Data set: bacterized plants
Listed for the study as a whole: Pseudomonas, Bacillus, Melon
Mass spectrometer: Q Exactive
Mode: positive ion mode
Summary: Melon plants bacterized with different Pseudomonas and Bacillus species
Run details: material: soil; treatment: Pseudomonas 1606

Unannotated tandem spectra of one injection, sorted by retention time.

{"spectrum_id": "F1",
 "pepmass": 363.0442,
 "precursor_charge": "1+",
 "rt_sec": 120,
 "ms2": [[80.0267, 34], [84.9599, 46], [129.9151, 34], [131.0142, 28], [180.0444, 43], [208.0394, 228], [226.0496, 39], [317.0375, 47], [322.2980, 31], [335.0483, 494], [353.0596, 1000], [363.0442, 495]]}

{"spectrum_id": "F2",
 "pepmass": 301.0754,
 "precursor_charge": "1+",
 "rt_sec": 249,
 "ms2": [[136.0621, 71], [144.8534, 53], [244.0986, 48], [283.1682, 70], [301.0751, 1000]]}

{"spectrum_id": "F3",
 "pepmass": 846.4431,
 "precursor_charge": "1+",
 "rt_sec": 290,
 "ms2": [[91.0543, 25], [107.0858, 46], [111.0441, 22], [119.0856, 1000], [129.0548, 28], [133.0650, 22], [135.0805, 292], [281.1382, 53], [415.2119, 221]]}

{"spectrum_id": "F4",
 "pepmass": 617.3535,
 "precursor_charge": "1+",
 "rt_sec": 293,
 "ms2": [[86.0244, 23], [147.1167, 33], [178.1228, 1000], [206.1163, 29], [234.1482, 98], [249.1609, 42], [295.1654, 33], [305.1863, 34], [332.7036, 27], [341.0319, 29], [385.4242, 24], [419.8463, 33], [453.0606, 27], [528.3056, 121]]}

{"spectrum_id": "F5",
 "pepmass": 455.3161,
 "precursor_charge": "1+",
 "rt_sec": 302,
 "ms2": [[81.0702, 456], [93.0699, 312], [95.0855, 552], [97.1013, 427], [103.0390, 471], [107.0856, 437], [109.1013, 357], [111.0804, 345], [121.1012, 632], [243.1379, 354], [259.1322, 302], [341.2116, 741], [353.2119, 1000], [437.3080, 879]]}

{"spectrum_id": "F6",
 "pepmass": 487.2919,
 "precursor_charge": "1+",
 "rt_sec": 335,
 "ms2": [[95.0858, 31], [109.1012, 30], [121.1013, 37], [145.1014, 28], [159.1172, 32], [195.1024, 24], [201.1641, 40], [219.1742, 26], [251.1643, 77], [263.0469, 406], [319.1097, 573], [375.1726, 1000], [431.2351, 168], [469.3282, 55]]}

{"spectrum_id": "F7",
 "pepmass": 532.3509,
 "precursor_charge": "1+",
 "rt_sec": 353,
 "ms2": [[175.0433, 63], [215.1811, 56], [263.0469, 277], [294.9940, 79], [319.1093, 356], [375.1722, 1000], [431.2343, 270], [487.3007, 127], [532.3583, 307]]}

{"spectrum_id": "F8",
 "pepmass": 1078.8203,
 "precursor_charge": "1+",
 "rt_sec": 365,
 "ms2": [[82.0053, 28], [101.0962, 116], [115.0759, 32], [115.1119, 580], [117.0911, 436], [173.1539, 1000], [175.1329, 56], [375.7685, 28], [396.3223, 28], [400.9971, 30], [411.1782, 28], [447.3431, 39], [536.4244, 31], [648.4130, 30]]}

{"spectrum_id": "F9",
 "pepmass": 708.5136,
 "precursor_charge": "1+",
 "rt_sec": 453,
 "ms2": [[134.9818, 32], [327.0795, 134], [383.1404, 302], [439.2029, 607], [495.2661, 1000], [551.3296, 596], [607.3914, 557], [663.4551, 349]]}

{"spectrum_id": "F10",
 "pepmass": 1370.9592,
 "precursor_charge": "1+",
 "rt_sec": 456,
 "ms2": [[182.0393, 22], [327.0779, 36], [383.1421, 141], [437.4808, 21], [439.2044, 392], [495.2666, 1000], [501.8958, 21], [551.3293, 485], [607.3919, 504], [663.4540, 785], [708.5184, 35], [939.6693, 22]]}
